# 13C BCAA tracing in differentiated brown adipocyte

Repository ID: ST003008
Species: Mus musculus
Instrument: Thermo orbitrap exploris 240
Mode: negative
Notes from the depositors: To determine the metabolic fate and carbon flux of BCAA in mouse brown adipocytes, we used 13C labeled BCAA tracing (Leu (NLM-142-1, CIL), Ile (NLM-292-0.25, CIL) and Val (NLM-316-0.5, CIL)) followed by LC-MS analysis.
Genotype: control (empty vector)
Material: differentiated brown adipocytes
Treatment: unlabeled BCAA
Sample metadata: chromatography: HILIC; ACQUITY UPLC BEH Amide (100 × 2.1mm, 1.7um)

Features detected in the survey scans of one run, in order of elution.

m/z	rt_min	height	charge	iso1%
112.0404	7.10	7.9e4	-	-
155.0018	7.11	1.0e6	-	-
333.1306	7.11	1.0e5	-	-
96.9697	7.11	9.7e4	-	-
641.0907	7.11	8.0e4	-	-
164.0717	7.11	7.9e4	-	-
231.0623	7.13	7.9e5	-	-
250.0310	7.13	6.7e5	1	9
326.1096	7.13	3.3e5	-	-
278.9815	7.13	3.1e5	-	-
416.1408	7.13	2.7e5	-	-
784.1500	7.13	2.6e5	-	-
361.0065	7.13	1.3e5	-	-
266.0050	7.13	1.1e5	-	-
562.0922	7.14	1.2e6	1	20
506.0980	7.14	8.8e5	-	-
168.0278	7.14	8.3e5	-	-
484.1161	7.14	6.9e5	-	-
359.0443	7.14	6.6e5	-	-
228.0490	7.14	6.2e5	1	7
331.0551	7.14	4.3e5	-	-
136.9646	7.14	3.8e5	-	-
181.9860	7.14	3.6e5	-	-
353.0364	7.14	3.4e5	-	-
528.0800	7.14	3.2e5	-	-
488.1621	7.14	3.2e5	-	-
194.9059	7.14	2.9e5	-	-
522.0728	7.14	2.1e5	-	-
217.0466	7.14	2.0e5	-	-
320.0113	7.14	2.0e5	-	-
147.0430	7.14	1.8e5	-	-
375.0183	7.14	1.4e5	-	-
78.9590	7.14	1.3e5	-	-
205.0352	7.14	7.8e4	-	-
245.9712	7.16	4.5e5	-	-
293.0992	7.16	4.4e5	-	-
451.1139	7.16	3.0e5	-	-
163.0026	7.16	2.8e5	-	-
98.0247	7.16	2.6e5	-	-
336.0510	7.16	2.3e5	-	-
183.9707	7.16	2.2e5	-	-
201.9814	7.16	1.0e5	-	-
320.0559	7.16	9.1e4	-	-
475.1116	7.17	9.4e5	-	-
497.0936	7.17	9.3e5	1	15
305.0451	7.17	3.2e5	-	-
367.0561	7.17	2.6e5	-	-
519.0755	7.17	2.3e5	-	-
666.1293	7.17	1.8e5	-	-
160.0251	7.17	1.7e5	-	-
125.9004	7.17	1.2e5	-	-
243.0623	7.17	1.2e5	-	-
331.0720	7.17	1.1e5	-	-
657.1245	7.18	5.9e5	-	-
207.0510	7.18	3.9e5	-	-
307.0747	7.18	3.0e5	-	-
123.9021	7.18	2.7e5	-	-
321.0876	7.18	2.0e5	-	-
679.1063	7.18	2.0e5	-	-
114.9363	7.18	2.0e5	-	-
272.0890	7.18	1.7e5	-	-
406.0015	7.18	1.4e5	-	-
344.0319	7.18	1.4e5	-	-
116.9345	7.18	1.0e5	-	-
391.0536	7.18	8.3e4	-	-
276.0294	7.18	8.3e4	-	-
112.9856	7.20	1.0e6	-	-
235.9916	7.20	4.2e5	-	-
71.0137	7.20	2.7e5	-	-
350.0399	7.20	2.1e5	-	-
438.0822	7.20	2.0e5	-	-
410.0613	7.20	1.5e5	-	-
179.0381	7.20	1.5e5	-	-
233.0474	7.20	1.3e5	-	-
279.0349	7.20	1.1e5	-	-
327.0018	7.20	8.8e4	-	-
462.0799	7.21	8.4e5	1	13
484.0619	7.21	5.6e5	-	-
132.0304	7.21	4.6e5	1	17
88.0404	7.21	4.1e5	-	-
302.0496	7.21	1.8e5	-	-
324.0315	7.21	1.2e5	-	-
506.0438	7.21	1.0e5	-	-
155.0018	7.23	8.8e5	-	-
386.9689	7.23	6.4e5	-	-
236.9992	7.23	3.8e5	-	-
445.0210	7.23	3.6e5	-	-
72.9931	7.23	3.4e5	-	-
202.0837	7.23	3.4e5	1	13
267.0359	7.23	3.1e5	-	-
215.0174	7.23	2.4e5	-	-
304.9919	7.23	2.1e5	-	-
467.0030	7.23	1.9e5	-	-
232.9396	7.23	1.8e5	-	-
309.9914	7.23	1.4e5	-	-
570.0765	7.23	1.3e5	-	-
332.9817	7.23	1.2e5	-	-
154.9963	7.23	1.2e5	-	-
203.0869	7.23	8.6e4	-	-
444.0370	7.24	2.6e5	-	-
313.9692	7.24	1.7e5	-	-
301.0655	7.24	1.1e5	-	-
304.0077	7.24	1.0e5	-	-
319.0025	7.24	8.8e4	-	-
314.9654	7.26	5.6e5	1	14
310.0158	7.26	3.1e5	-	-
331.9479	7.26	2.7e5	-	-
214.0333	7.26	2.7e5	-	-
443.0529	7.26	1.8e5	-	-
133.0332	7.26	1.8e5	-	-
619.0698	7.26	1.6e5	-	-
465.0351	7.26	1.3e5	-	-
442.0689	7.26	1.2e5	-	-
461.0959	7.26	1.2e5	-	-
287.0498	7.27	7.0e5	1	13
309.0318	7.27	2.7e5	-	-
331.0137	7.27	1.5e5	-	-
331.9977	7.27	1.4e5	-	-
483.0778	7.27	1.2e5	-	-
217.9918	7.28	3.8e5	-	-
154.0122	7.28	1.9e5	-	-
203.0309	7.28	1.0e5	-	-
236.0153	7.30	5.7e5	-	-
217.0078	7.30	2.7e5	-	-
318.0185	7.30	2.0e5	1	13
251.9893	7.30	1.1e5	-	-
410.5632	7.31	2.5e5	-	-
273.0382	7.31	1.8e5	-	-
179.0381	7.33	1.4e5	-	-
486.0432	7.33	1.3e5	-	-
223.0200	7.34	2.1e5	-	-
305.0233	7.34	1.0e5	-	-
299.0063	7.34	7.8e4	-	-
194.9058	7.35	3.9e5	-	-
386.0330	7.37	1.4e5	-	-
226.9963	7.37	1.2e5	-	-
181.0094	7.37	9.8e4	-	-
179.0561	7.38	3.0e5	-	-
272.0542	7.38	2.8e5	1	9
294.0362	7.38	8.6e4	-	-
133.0332	7.38	8.3e4	-	-
542.0809	7.40	2.4e5	-	-
246.9812	7.41	1.5e5	-	-
263.0126	7.41	9.6e4	-	-
146.9660	7.42	2.3e5	-	-
534.0972	7.42	2.2e5	-	-
235.9536	7.44	5.4e5	-	-
242.8728	7.44	1.1e5	-	-
240.8708	7.45	2.5e5	-	-
258.0385	7.45	2.5e5	-	-
308.0560	7.45	2.4e5	-	-
238.8701	7.45	1.9e5	-	-
237.8713	7.45	1.6e5	-	-
234.8722	7.45	1.6e5	-	-
239.8715	7.45	1.0e5	-	-
236.8705	7.45	9.5e4	-	-
158.0094	7.45	9.4e4	-	-
116.0354	7.46	1.4e5	-	-
272.0890	7.46	1.0e5	-	-
365.0509	7.46	9.8e4	-	-
343.0688	7.48	5.5e5	1	11
374.0660	7.48	4.8e5	-	-
356.8812	7.48	1.1e5	-	-
425.0722	7.48	1.1e5	-	-
455.0618	7.48	9.9e4	-	-
353.0768	7.49	7.1e5	1	11
101.0244	7.49	6.1e5	-	-
375.0588	7.49	1.3e5	-	-
353.8816	7.49	8.4e4	-	-
354.8805	7.49	8.3e4	-	-
350.8828	7.49	8.0e4	-	-
78.9590	7.51	5.4e5	-	-
304.1152	7.51	2.7e5	-	-
403.5553	7.51	2.0e5	-	-
399.0460	7.51	1.3e5	-	-
266.9400	7.51	1.2e5	-	-
243.0987	7.51	9.6e4	-	-
320.0560	7.51	8.7e4	-	-
192.9883	7.52	3.2e5	-	-
188.9626	7.52	1.7e5	-	-
296.9735	7.52	1.1e5	-	-
244.9598	7.52	9.1e4	-	-
274.9916	7.53	1.7e5	-	-
482.1450	7.53	1.5e5	-	-
195.9059	7.53	1.4e5	-	-
219.0622	7.53	1.0e5	-	-
378.9760	7.53	7.8e4	-	-
194.9059	7.55	8.6e5	-	-
235.9536	7.55	6.3e5	-	-
313.9311	7.55	1.8e5	1	21
278.0006	7.55	1.5e5	-	-
236.9530	7.55	1.1e5	1	12
307.1149	7.55	8.9e4	-	-
172.9579	7.56	6.1e5	-	-
440.1323	7.56	3.7e5	-	-
96.9601	7.56	2.6e5	-	-
154.0622	7.56	2.4e5	1	8
225.0994	7.56	1.8e5	-	-
116.9286	7.56	1.7e5	-	-
219.5626	7.56	1.4e5	-	-
